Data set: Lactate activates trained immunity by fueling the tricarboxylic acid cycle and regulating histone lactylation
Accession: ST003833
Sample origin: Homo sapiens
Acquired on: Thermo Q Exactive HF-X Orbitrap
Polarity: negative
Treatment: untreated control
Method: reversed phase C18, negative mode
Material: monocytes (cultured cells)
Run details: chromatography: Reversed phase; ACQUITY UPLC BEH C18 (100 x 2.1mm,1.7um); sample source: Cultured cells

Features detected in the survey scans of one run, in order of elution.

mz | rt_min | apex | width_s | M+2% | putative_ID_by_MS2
909.5554 | 10.38 | 2.4e6 | 10 | 17 | PI 40:6, C49H83O13P [M-H]-
881.5247 | 10.38 | 1.6e6 | 7 | 16 | PI 38:6, C47H79O13P [M-H]-
776.5496 | 10.38 | 5.2e5 | 11 | - |
815.5107 | 10.38 | 4.7e5 | 9 | - |
830.5007 | 10.38 | 3.8e5 | 8 | 16 | C44H74NNaO10P-
644.3758 | 10.38 | 1.8e5 | 9 | - |
748.4955 | 10.38 | 1.3e5 | 7 | - |
795.5235 | 10.38 | 1.1e5 | 10 | - |
951.5443 | 10.38 | 9.5e4 | 7 | - |
725.5368 | 10.38 | 9.5e4 | 16 | - |
801.4969 | 10.38 | 9.4e4 | 9 | - |
810.4983 | 10.38 | 9.4e4 | 31 | - |
801.5492 | 10.38 | 9.0e4 | 12 | - |
863.5713 | 10.38 | 7.3e4 | 11 | - |
741.9119 | 10.38 | 7.2e4 | 7 | - |
822.5338 | 10.38 | 7.0e4 | 12 | - |
878.5607 | 10.38 | 6.7e4 | 33 | - |
769.4857 | 10.38 | 6.5e4 | 5 | - |
646.3759 | 10.38 | 6.4e4 | 12 | - |
785.5395 | 10.38 | 6.3e4 | 11 | - |
753.1987 | 10.38 | 6.1e4 | 7 | - |
720.5031 | 10.38 | 6.0e4 | 12 | - |
814.5654 | 10.38 | 5.7e4 | 11 | - |
820.5548 | 10.38 | 5.6e4 | 12 | - |
898.4875 | 10.38 | 5.5e4 | 7 | - |
828.5809 | 10.38 | 5.1e4 | 13 | - |
837.5194 | 10.38 | 5.0e4 | 29 | - |
1032.7799 | 10.38 | 4.9e4 | 9 | - |
977.5438 | 10.38 | 4.2e4 | 8 | - |
798.5493 | 10.38 | 4.1e4 | 21 | - |
1015.8222 | 10.38 | 3.7e4 | 9 | - |
965.5314 | 10.38 | 3.7e4 | 14 | - |
716.4201 | 10.38 | 3.6e4 | 13 | - |
747.1550 | 10.38 | 3.4e4 | 5 | - |
949.5372 | 10.38 | 3.4e4 | 10 | - |
747.4905 | 10.41 | 1.6e5 | 11 | - |
904.5779 | 10.41 | 7.2e4 | 27 | - |
891.5701 | 10.41 | 6.5e4 | 10 | - |
684.4145 | 10.43 | 2.0e5 | 5 | - |
1017.8272 | 10.43 | 7.5e4 | 7 | 20 |
652.3866 | 10.43 | 6.4e4 | 8 | - |
1003.6791 | 10.45 | 5.7e5 | 4 | - |
698.4300 | 10.45 | 5.3e4 | 4 | - |
914.5609 | 10.47 | 1.6e5 | 12 | 25 |
762.4802 | 10.50 | 6.0e4 | 16 | - |
851.6169 | 10.51 | 4.3e4 | 4 | - |
857.5236 | 10.55 | 1.5e5 | 8 | 19 | PI 36:4, C45H79O13P [M-H]-
851.6164 | 10.55 | 5.8e4 | 3 | - |
762.5129 | 10.56 | 1.4e7 | 17 | 13 | PE 38:6, C43H74NO8P [M-H]-
763.4755 | 10.56 | 4.9e4 | 16 | - |
913.5868 | 10.57 | 3.6e4 | 23 | - |
749.5174 | 10.58 | 2.8e5 | 9 | - |
745.5066 | 10.58 | 5.3e4 | 7 | - |
898.5861 | 10.58 | 4.7e4 | 30 | 12 |
879.5643 | 10.58 | 4.5e4 | 32 | - |
811.5017 | 10.58 | 3.9e4 | 31 | - |
843.7598 | 10.58 | 3.3e4 | 8 | - |
850.5660 | 10.59 | 3.2e7 | 12 | 16 | PC 38:6, C46H80NO8P [M+HCOO]-
771.5231 | 10.59 | 2.3e5 | 10 | - |
793.5084 | 10.59 | 1.3e5 | 8 | - |
851.5209 | 10.59 | 1.2e5 | 9 | - |
788.5864 | 10.59 | 7.8e4 | 21 | - |
812.5134 | 10.59 | 5.8e4 | 11 | 32 |
655.4243 | 10.59 | 4.3e4 | 4 | - |
855.5279 | 10.62 | 3.5e4 | 17 | - |
850.6280 | 10.63 | 6.9e4 | 12 | - |
746.5175 | 10.67 | 2.0e5 | 10 | - |
850.6064 | 10.67 | 1.1e5 | 15 | - |
837.5462 | 10.67 | 9.5e4 | 13 | 32 |
840.5388 | 10.67 | 5.5e4 | 19 | - |
718.4348 | 10.67 | 3.2e4 | 4 | - |
834.5345 | 10.70 | 3.3e6 | 13 | 14 | PS 40:6, C46H78NO10P [M-H]-
838.5307 | 10.70 | 6.0e4 | 8 | - |
896.5499 | 10.71 | 3.6e4 | 6 | - |
860.5869 | 10.71 | 3.3e4 | 17 | - |
850.5279 | 10.73 | 4.7e4 | 6 | - |
918.5525 | 10.76 | 4.7e5 | 19 | - | C48H82NNaO12P-
834.5712 | 10.76 | 5.7e4 | 14 | - |
986.5406 | 10.76 | 4.5e4 | 10 | 21 |
885.5145 | 10.78 | 8.1e4 | 15 | - |
1021.5295 | 10.82 | 3.3e4 | 10 | - |
769.5082 | 10.84 | 1.1e7 | 5 | 12 | PG 36:4, C42H75O10P [M-H]-
953.5439 | 10.84 | 4.1e5 | 11 | 15 |
885.6062 | 10.84 | 2.2e5 | 10 | 18 |
885.6206 | 10.84 | 8.1e4 | 14 | 49 |
886.5995 | 10.84 | 8.1e4 | 9 | - |
885.4885 | 10.84 | 7.6e4 | 11 | - |
828.5247 | 10.84 | 5.4e4 | 5 | 63 |
642.3813 | 10.84 | 3.4e4 | 7 | - |
885.5548 | 10.87 | 4.2e7 | 10 | 16 |
804.5809 | 10.87 | 5.7e6 | 16 | 13 |
821.5388 | 10.87 | 3.0e6 | 6 | 14 | PG 40:6, C46H79O10P [M-H]-
775.5553 | 10.87 | 2.9e6 | 6 | 11 | PG 36:1, C42H81O10P [M-H]-
725.5171 | 10.87 | 2.8e6 | 6 | - | C41H74O8P-
727.5333 | 10.87 | 2.6e6 | 6 | 10 |
738.5122 | 10.87 | 1.8e6 | 11 | 11 | PE 36:4, C41H74NO8P [M-H]-
918.5914 | 10.87 | 1.2e6 | 10 | 19 |
773.5397 | 10.87 | 1.0e6 | 6 | - | PG 36:2, C42H79O10P [M-H]-
844.5568 | 10.87 | 6.0e5 | 6 | 17 |
760.5349 | 10.87 | 4.7e5 | 8 | 12 | C44H76NO7P [M-H]-
785.5027 | 10.87 | 4.5e5 | 6 | - |
971.5115 | 10.87 | 4.0e5 | 6 | - |
681.5128 | 10.87 | 3.9e5 | 6 | 36 |
788.5491 | 10.87 | 3.5e5 | 8 | - |
872.5707 | 10.87 | 2.9e5 | 10 | 11 |
747.5219 | 10.87 | 2.5e5 | 7 | 32 | PG 34:1, C40H77O10P [M-H]-
838.5669 | 10.87 | 2.5e5 | 12 | 14 |
801.6180 | 10.87 | 2.2e5 | 13 | 11 | SM 38:2;O2, C43H85N2O6P [M+HCOO]-
838.6028 | 10.87 | 1.7e5 | 14 | 21 |
731.4908 | 10.87 | 1.5e5 | 4 | - |
886.5069 | 10.87 | 1.5e5 | 10 | - |
716.5281 | 10.87 | 1.4e5 | 6 | - |
784.4984 | 10.87 | 1.4e5 | 8 | - |
695.5284 | 10.87 | 1.3e5 | 6 | 28 |
693.4757 | 10.87 | 1.0e5 | 6 | 68 |
693.5474 | 10.87 | 9.1e4 | 11 | - |
857.5214 | 10.87 | 8.2e4 | 17 | - |
708.5321 | 10.87 | 7.9e4 | 7 | - |
750.5511 | 10.87 | 7.9e4 | 7 | - |
799.5341 | 10.87 | 7.4e4 | 6 | - |
933.5390 | 10.87 | 6.8e4 | 12 | - |
758.5186 | 10.87 | 6.8e4 | 6 | - |
806.5005 | 10.87 | 6.1e4 | 9 | - |
797.5399 | 10.87 | 5.8e4 | 6 | - |
759.5249 | 10.87 | 5.7e4 | 6 | - |
834.4981 | 10.87 | 5.6e4 | 8 | - |
805.5286 | 10.87 | 5.5e4 | 6 | - |
744.5597 | 10.87 | 5.5e4 | 13 | - |
796.5195 | 10.87 | 5.2e4 | 9 | - |
786.5341 | 10.87 | 5.0e4 | 8 | - |
898.5850 | 10.87 | 5.0e4 | 10 | - |
663.5089 | 10.87 | 4.6e4 | 12 | - |
878.3268 | 10.87 | 4.6e4 | 6 | - |
743.4702 | 10.87 | 4.6e4 | 7 | - |
898.5505 | 10.87 | 4.2e4 | 19 | - |
792.4878 | 10.87 | 4.0e4 | 6 | - |
882.5558 | 10.87 | 3.9e4 | 12 | - |
856.5413 | 10.87 | 3.9e4 | 12 | - |
908.5694 | 10.87 | 3.8e4 | 18 | - |
930.8094 | 10.87 | 3.7e4 | 6 | - |
782.5389 | 10.87 | 3.6e4 | 8 | - |
722.5469 | 10.87 | 3.3e4 | 7 | - |
854.5981 | 10.89 | 3.3e5 | 13 | 13 | PC 38:4, C46H84NO8P [M+HCOO]-
836.5147 | 10.89 | 1.0e5 | 14 | - |
854.5257 | 10.89 | 8.1e4 | 12 | - |
931.5228 | 10.89 | 8.1e4 | 8 | - |
818.5027 | 10.89 | 7.5e4 | 15 | - |
897.4959 | 10.89 | 7.0e4 | 9 | - |
745.4859 | 10.89 | 6.9e4 | 12 | - |
1019.5111 | 10.89 | 6.2e4 | 8 | - |
848.5864 | 10.89 | 4.6e4 | 13 | - |
868.5046 | 10.89 | 4.0e4 | 10 | - |
940.5591 | 10.89 | 3.9e4 | 11 | - |
906.5556 | 10.89 | 3.3e4 | 10 | - |
872.5501 | 10.92 | 3.7e4 | 8 | 59 |
923.5102 | 10.95 | 6.0e5 | 6 | 15 | C45H81O15P2-
655.5734 | 10.97 | 4.6e4 | 6 | - |
812.5130 | 10.97 | 3.7e4 | 14 | - |
672.4276 | 10.97 | 3.3e4 | 5 | - |
878.5611 | 10.98 | 2.1e5 | 13 | 15 |
848.5509 | 10.98 | 1.4e5 | 21 | - |
819.5034 | 10.98 | 7.2e4 | 13 | - |
788.5293 | 11.00 | 7.7e6 | 14 | - | PE 40:7, C45H76NO8P [M-H]-
971.5118 | 11.00 | 4.0e5 | 5 | 18 |
894.5531 | 11.00 | 2.4e5 | 14 | 16 |
856.5175 | 11.00 | 1.4e5 | 17 | - |
766.5456 | 11.00 | 9.7e4 | 23 | 13 |
749.5872 | 11.00 | 5.3e4 | 15 | - |
806.5413 | 11.00 | 4.4e4 | 9 | 14 |
722.5176 | 11.00 | 3.9e4 | 14 | - |
826.5642 | 11.02 | 9.3e6 | 15 | 14 |
745.5541 | 11.03 | 7.2e4 | 8 | 19 |
826.5281 | 11.05 | 5.0e4 | 14 | - |
830.5772 | 11.06 | 4.2e4 | 15 | - |
897.4952 | 11.06 | 3.3e4 | 5 | - |
810.5339 | 11.06 | 1.0e6 | 15 | 13 |
923.5104 | 11.10 | 1.8e6 | 6 | 14 | C45H81O15P2-
861.5562 | 11.11 | 1.6e6 | 14 | - | PI 36:2, C45H83O13P [M-H]-
876.5820 | 11.13 | 2.2e6 | 11 | - | PC 40:7, C48H82NO8P [M+HCOO]-
881.5240 | 11.13 | 6.4e5 | 6 | 16 | PI 38:6, C47H79O13P [M-H]-
971.5119 | 11.13 | 5.1e5 | 4 | 15 |
915.6045 | 11.13 | 5.7e4 | 4 | - |
731.5063 | 11.13 | 5.6e4 | 10 | 13 |
864.5652 | 11.13 | 5.0e4 | 11 | - |
944.5708 | 11.13 | 3.9e4 | 15 | - |
790.5440 | 11.16 | 1.6e7 | 14 | 13 | PE 40:6, C45H78NO8P [M-H]-
797.5388 | 11.16 | 2.6e5 | 12 | - | PG 38:4, C44H79O10P [M-H]-
818.5390 | 11.16 | 7.1e4 | 13 | - |
719.4917 | 11.16 | 7.0e4 | 12 | 32 |
757.4882 | 11.16 | 6.0e4 | 8 | - |
734.4819 | 11.16 | 4.2e4 | 6 | - |
949.5296 | 11.16 | 3.8e4 | 4 | - |
760.4979 | 11.16 | 3.6e4 | 8 | - |
791.5039 | 11.20 | 4.3e4 | 13 | - |
822.5340 | 11.22 | 1.6e5 | 10 | - | PC 36:6, C44H76NO8P [M+HCOO]-
840.5474 | 11.22 | 6.3e4 | 13 | - |
790.5819 | 11.22 | 4.7e4 | 17 | - |
878.5969 | 11.24 | 1.7e7 | 21 | 17 | PC 40:6, C48H84NO8P [M+HCOO]-
714.5124 | 11.24 | 2.9e5 | 15 | 12 | PE 34:2, C39H74NO8P [M-H]-
818.5752 | 11.24 | 1.4e5 | 28 | - | C47H82NO8P [M-H]-
795.5040 | 11.24 | 9.7e4 | 10 | 8 |
948.5919 | 11.24 | 6.3e4 | 28 | - |
777.5494 | 11.24 | 5.3e4 | 14 | - |
820.5539 | 11.24 | 4.3e4 | 11 | - |
772.5354 | 11.24 | 3.8e4 | 18 | - |
917.5433 | 11.24 | 3.8e4 | 7 | - |
799.5444 | 11.24 | 3.5e4 | 15 | - |
898.5662 | 11.24 | 3.2e4 | 9 | - |
923.5103 | 11.26 | 1.8e6 | 5 | 14 | C45H81O15P2-
806.5026 | 11.29 | 1.1e5 | 10 | - | C44H74NO10P [M-H]-
819.5789 | 11.29 | 7.1e4 | 28 | - |
786.5350 | 11.31 | 2.4e5 | 15 | - | PS 36:2, C42H78NO10P [M-H]-
748.5356 | 11.31 | 1.1e5 | 26 | - |
894.5914 | 11.31 | 9.9e4 | 23 | - |
882.6092 | 11.31 | 9.9e4 | 21 | - |
879.6510 | 11.31 | 5.0e4 | 10 | - |
836.5880 | 11.31 | 4.1e4 | 23 | - |
949.5283 | 11.33 | 5.2e4 | 5 | - |
925.5274 | 11.35 | 6.1e4 | 5 | - |
725.5174 | 11.35 | 3.6e4 | 21 | 13 |
802.5651 | 11.40 | 6.2e6 | 14 | - |
857.5257 | 11.40 | 1.3e6 | 11 | 15 |
793.5083 | 11.40 | 4.8e5 | 13 | - | PG 38:6, C44H75O10P [M-H]-
946.5860 | 11.40 | 3.8e5 | 27 | - | C50H86NNaO12P-
816.5228 | 11.43 | 9.7e4 | 10 | - |
882.5560 | 11.43 | 6.9e4 | 11 | - |
907.5393 | 11.49 | 2.5e5 | 9 | 17 | PI 40:7, C49H81O13P [M-H]-
911.5705 | 11.49 | 2.3e5 | 15 | 18 | PI 40:5, C49H85O13P [M-H]-
870.5541 | 11.49 | 1.8e5 | 15 | - |
824.5497 | 11.49 | 1.7e5 | 14 | - |
795.5234 | 11.49 | 1.3e5 | 9 | - |
840.5020 | 11.49 | 6.8e4 | 9 | 28 |
821.5391 | 11.49 | 6.3e4 | 7 | - |
900.5818 | 11.49 | 5.7e4 | 18 | - |
749.5195 | 11.49 | 5.5e4 | 15 | 60 |
808.4825 | 11.49 | 4.9e4 | 7 | - |
761.5390 | 11.49 | 4.8e4 | 12 | - |
800.4927 | 11.49 | 4.1e4 | 9 | - |
754.5097 | 11.49 | 4.0e4 | 10 | - |
764.5298 | 11.52 | 5.5e6 | 9 | - | PE 38:5, C43H76NO8P [M-H]-
773.5394 | 11.52 | 3.8e6 | 11 | 12 | PG 36:2, C42H79O10P [M-H]-
771.5028 | 11.52 | 2.3e6 | 9 | 14 |
691.5419 | 11.52 | 2.3e6 | 15 | 9 |
760.4991 | 11.52 | 1.5e6 | 7 | 12 | PE 38:7, C43H72NO8P [M-H]-
834.5109 | 11.52 | 1.1e6 | 7 | 26 | PE 44:12, C49H74NO8P [M-H]-
820.5184 | 11.52 | 9.8e5 | 9 | - |
705.5574 | 11.52 | 5.8e5 | 15 | 8 |
890.5608 | 11.52 | 4.6e5 | 11 | 17 |
802.5087 | 11.52 | 4.5e5 | 7 | - |
838.5311 | 11.52 | 3.9e5 | 11 | - |
778.5085 | 11.52 | 3.9e5 | 11 | 11 |
745.5070 | 11.52 | 2.6e5 | 9 | - | PG 34:2, C40H75O10P [M-H]-
832.5542 | 11.52 | 2.4e5 | 9 | 13 |
904.5761 | 11.52 | 2.2e5 | 11 | 20 |
645.5354 | 11.52 | 1.8e5 | 15 | 8 |
742.5438 | 11.52 | 1.7e5 | 13 | 12 |
812.5132 | 11.52 | 1.6e5 | 7 | - |
832.5172 | 11.52 | 1.4e5 | 16 | - |
782.5033 | 11.52 | 1.2e5 | 13 | 8 |
917.5445 | 11.52 | 1.2e5 | 7 | - |
814.5290 | 11.52 | 1.2e5 | 11 | - |
786.5132 | 11.52 | 9.4e4 | 11 | - |
736.5332 | 11.52 | 9.1e4 | 11 | 13 |
798.5346 | 11.52 | 8.9e4 | 9 | - |
795.5066 | 11.52 | 8.6e4 | 17 | - |
818.5024 | 11.52 | 8.6e4 | 11 | - |
663.5088 | 11.52 | 7.9e4 | 14 | - |
949.5287 | 11.52 | 7.0e4 | 7 | - |
659.5510 | 11.52 | 5.9e4 | 15 | - |
738.4759 | 11.52 | 5.5e4 | 9 | - |
868.5695 | 11.52 | 5.2e4 | 25 | - |
776.5659 | 11.52 | 5.1e4 | 9 | - |
895.5950 | 11.52 | 5.1e4 | 23 | - |
719.5728 | 11.52 | 5.0e4 | 17 | - |
806.5402 | 11.52 | 4.3e4 | 11 | - |
1014.5722 | 11.52 | 4.1e4 | 20 | 21 |
805.6288 | 11.52 | 4.0e4 | 22 | - |
894.5551 | 11.52 | 3.6e4 | 11 | - |
833.5231 | 11.55 | 1.0e6 | 9 | - | PI 34:2, C43H79O13P [M-H]-
681.5134 | 11.55 | 2.4e5 | 14 | 33 |
918.5547 | 11.55 | 2.0e5 | 11 | - |
776.5290 | 11.55 | 1.4e5 | 11 | - |
819.5234 | 11.55 | 1.1e5 | 11 | - |
878.5645 | 11.55 | 9.5e4 | 12 | - |
695.5287 | 11.55 | 7.9e4 | 11 | 39 |
733.5223 | 11.55 | 6.2e4 | 11 | 15 |
794.5386 | 11.55 | 6.1e4 | 9 | 19 |
708.5316 | 11.55 | 4.4e4 | 16 | - |
733.4854 | 11.55 | 3.8e4 | 10 | - |
839.4929 | 11.55 | 3.6e4 | 11 | - |
925.5263 | 11.58 | 2.8e5 | 7 | 16 |
796.5208 | 11.58 | 1.2e5 | 14 | - |
790.5102 | 11.58 | 8.0e4 | 11 | - |
882.5346 | 11.58 | 4.0e4 | 10 | - |
852.5448 | 11.58 | 3.3e4 | 19 | - |
759.5310 | 11.61 | 6.6e4 | 20 | - |
769.5083 | 11.63 | 5.0e5 | 11 | - | PG 36:4, C42H75O10P [M-H]-
854.5621 | 11.63 | 7.6e4 | 14 | 11 |
973.5282 | 11.63 | 4.1e4 | 8 | - |
852.5824 | 11.66 | 4.0e6 | 13 | - | PC 38:5, C46H82NO8P [M+HCOO]-
920.5685 | 11.66 | 4.0e5 | 12 | 86 | C48H84NNaO12P-
848.5516 | 11.66 | 3.6e5 | 17 | - | PC 38:7, C46H78NO8P [M+HCOO]-
836.5526 | 11.66 | 1.9e5 | 15 | 12 |
864.5822 | 11.66 | 1.1e5 | 11 | - | PC 39:6, C47H82NO8P [M+HCOO]-
898.5859 | 11.66 | 6.9e4 | 19 | - |
988.5580 | 11.66 | 6.8e4 | 10 | 38 |
733.5547 | 11.69 | 6.0e4 | 9 | - |
858.5117 | 11.70 | 6.1e4 | 10 | 36 |
883.5396 | 11.72 | 2.9e6 | 9 | 16 | PI 38:5, C47H81O13P [M-H]-
830.5971 | 11.72 | 7.4e5 | 15 | 13 | PC 36:2, C44H84NO8P [M+HCOO]-
834.5312 | 11.72 | 3.6e5 | 17 | - |
778.5081 | 11.72 | 2.1e5 | 8 | - |
816.5605 | 11.72 | 1.8e5 | 20 | - | PE 42:7, C47H80NO8P [M-H]-
951.5279 | 11.72 | 7.9e4 | 7 | 14 |
902.5192 | 11.72 | 6.6e4 | 12 | 15 |
766.5446 | 11.76 | 5.7e6 | 17 | 13 |
872.5503 | 11.76 | 5.8e4 | 9 | - |
740.5284 | 11.78 | 3.7e5 | 13 | 9 | PE 36:3, C41H76NO8P [M-H]-
904.6123 | 11.78 | 9.0e4 | 20 | 22 |
736.4972 | 11.78 | 8.9e4 | 9 | 11 |
842.5402 | 11.78 | 5.9e4 | 9 | 20 |
897.5718 | 11.78 | 3.7e4 | 27 | - |
756.5603 | 11.78 | 3.4e4 | 23 | - |
925.5260 | 11.80 | 2.6e5 | 6 | 15 |
747.5026 | 11.80 | 1.8e5 | 10 | 17 |
951.5462 | 11.81 | 5.1e4 | 6 | 14 |
813.4956 | 11.81 | 4.6e4 | 9 | - |
736.5240 | 11.81 | 3.7e4 | 6 | - |
745.5067 | 11.83 | 4.3e6 | 9 | - |
810.5132 | 11.83 | 2.3e5 | 10 | 15 | PE 42:10, C47H74NO8P [M-H]-
916.5759 | 11.83 | 1.8e5 | 16 | 18 |
815.5480 | 11.85 | 3.9e4 | 17 | - |
898.5653 | 11.90 | 3.4e5 | 10 | 19 | PC 42:10, C50H80NO8P [M+HCOO]-
824.5499 | 11.90 | 1.3e5 | 16 | - |
815.5096 | 11.90 | 1.1e5 | 20 | - |
896.5689 | 11.90 | 7.4e4 | 27 | - |
808.5182 | 11.90 | 5.6e4 | 15 | - |
719.4702 | 11.90 | 3.4e4 | 9 | - |
746.5159 | 11.91 | 1.3e7 | 17 | - |
854.5972 | 11.91 | 9.3e6 | 23 | 16 | PC 38:4, C46H84NO8P [M+HCOO]-
828.5811 | 11.91 | 2.1e6 | 19 | - |
859.5398 | 11.91 | 7.8e5 | 12 | 15 | PI 36:3, C45H81O13P [M-H]-
794.5759 | 11.91 | 7.8e4 | 23 | - |
903.6005 | 11.91 | 3.3e4 | 19 | - |
746.4651 | 11.94 | 3.3e4 | 18 | - |
749.5281 | 11.96 | 2.8e5 | 16 | - |
834.5335 | 11.96 | 5.4e4 | 27 | - |
778.5084 | 11.99 | 1.9e5 | 17 | - |
818.5607 | 11.99 | 3.7e4 | 11 | 21 |
834.5700 | 12.00 | 4.0e6 | 16 | 14 |
748.5252 | 12.00 | 1.6e6 | 16 | - |
814.5060 | 12.00 | 2.7e5 | 20 | - |
902.5970 | 12.00 | 6.2e4 | 19 | - |
746.5491 | 12.00 | 5.7e4 | 14 | - |
865.5077 | 12.04 | 2.4e5 | 6 | 17 |
971.5117 | 12.04 | 1.5e5 | 6 | 17 |
866.5606 | 12.04 | 1.4e5 | 11 | - |
795.5236 | 12.04 | 8.6e4 | 11 | - |
818.5388 | 12.04 | 5.2e4 | 16 | - |
798.5336 | 12.05 | 5.0e4 | 10 | - |
951.5431 | 12.08 | 3.5e4 | 7 | - |
922.5843 | 12.09 | 4.0e5 | 29 | 17 | C48H86NNaO12P-
902.5576 | 12.09 | 2.2e5 | 12 | - | C48H82NNaO11P-
723.5017 | 12.09 | 2.1e5 | 8 | 11 |
761.5392 | 12.09 | 1.6e5 | 14 | 11 | PG 35:1, C41H79O10P [M-H]-
901.5497 | 12.09 | 1.0e5 | 7 | - |
718.4863 | 12.09 | 7.2e4 | 8 | 9 |
990.5720 | 12.09 | 5.6e4 | 12 | 19 |
842.5624 | 12.09 | 5.2e4 | 7 | 83 |
802.5079 | 12.09 | 4.7e4 | 13 | - |
775.5537 | 12.09 | 4.0e4 | 25 | - |
800.5498 | 12.12 | 1.7e5 | 21 | 10 | PC 34:3, C42H78NO8P [M+HCOO]-
790.5655 | 12.12 | 6.8e4 | 14 | 10 |
892.5770 | 12.12 | 4.4e4 | 17 | - |
841.5092 | 12.14 | 8.6e4 | 6 | 21 |
776.4937 | 12.14 | 4.8e4 | 7 | - |
794.5025 | 12.14 | 3.3e4 | 8 | - |
804.5237 | 12.16 | 2.8e5 | 21 | 26 |
922.4880 | 12.16 | 3.6e4 | 8 | - |
786.5130 | 12.18 | 6.7e6 | 11 | 14 | PE 40:8, C45H74NO8P [M-H]-
854.5028 | 12.18 | 2.3e5 | 10 | 14 |
760.4984 | 12.18 | 5.0e4 | 11 | - |
899.5341 | 12.18 | 4.8e4 | 7 | - |
909.5538 | 12.18 | 4.2e4 | 18 | - |
771.5245 | 12.21 | 9.0e5 | 13 | - |
887.5704 | 12.21 | 4.8e5 | 15 | 15 | PI 38:3, C47H85O13P [M-H]-
776.5297 | 12.21 | 4.7e5 | 16 | 14 | PE 39:6, C44H76NO8P [M-H]-
865.5092 | 12.21 | 4.2e5 | 6 | 14 |
733.5069 | 12.21 | 6.5e4 | 9 | 11 |
742.5437 | 12.23 | 5.7e5 | 19 | - |
780.5250 | 12.23 | 6.4e4 | 13 | - |
830.5391 | 12.23 | 6.4e4 | 9 | 13 |
761.5191 | 12.23 | 5.6e4 | 14 | - |
945.4944 | 12.23 | 5.4e4 | 7 | - |
874.6140 | 12.23 | 4.8e4 | 8 | - |
882.5559 | 12.23 | 4.4e4 | 19 | - |
801.5706 | 12.23 | 3.9e4 | 17 | - |
923.5105 | 12.25 | 1.1e6 | 7 | 15 |
817.5078 | 12.25 | 3.2e5 | 7 | 15 |
874.5658 | 12.27 | 1.1e7 | 13 | 16 |
